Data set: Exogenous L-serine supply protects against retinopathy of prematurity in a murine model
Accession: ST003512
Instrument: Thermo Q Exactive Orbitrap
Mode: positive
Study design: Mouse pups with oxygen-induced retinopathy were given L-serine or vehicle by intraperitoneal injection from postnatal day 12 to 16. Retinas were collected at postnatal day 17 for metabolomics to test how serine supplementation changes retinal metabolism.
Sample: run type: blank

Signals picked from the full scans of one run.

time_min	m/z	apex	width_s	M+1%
20.05	103.9554	1.0e5	12	-
20.31	103.9554	9.7e4	10	-
20.42	97.9916	2.0e5	476	-
20.42	103.9554	8.5e4	7	-
20.44	133.0969	9.0e5	23	5
20.44	115.0866	2.0e5	23	4
20.44	139.0176	1.4e5	483	-
20.49	116.0706	8.4e5	23	5
20.49	70.0657	1.7e5	29	4
20.65	103.9554	9.0e4	14	-
20.88	189.1339	5.7e4	25	-
20.97	103.9554	7.9e4	10	-
21.36	103.9554	9.1e4	23	-
21.46	103.9554	9.0e4	6	-
21.50	128.9533	9.1e5	52	-
21.50	229.0496	4.4e5	275	-
21.53	234.9171	9.6e4	46	-
21.64	175.1436	6.0e4	48	-
21.69	103.9554	9.2e4	28	-
21.78	263.0816	6.2e4	65	-
21.80	176.8748	7.4e5	13	1
21.80	338.8050	6.3e4	11	-
21.80	216.8671	5.6e4	16	-
21.83	282.8386	1.3e5	27	-
21.83	298.8126	9.0e4	10	-
21.87	322.8309	9.6e4	69	-
21.90	388.8025	5.5e4	58	-
21.92	94.9299	7.3e5	46	-
21.94	96.9280	1.1e5	40	-
22.02	160.9008	2.3e6	35	1
22.02	103.9554	8.3e4	39	-
22.02	80.9542	8.2e4	25	-
22.02	128.9793	6.9e4	9	-
22.04	144.9270	6.6e6	18	1
22.04	78.9561	1.2e6	25	-
22.04	250.8907	6.7e5	14	2
22.04	290.8830	3.6e5	15	-
22.04	266.8645	3.3e5	26	2
22.04	306.8570	2.0e5	31	-
22.04	200.8931	1.9e5	25	-
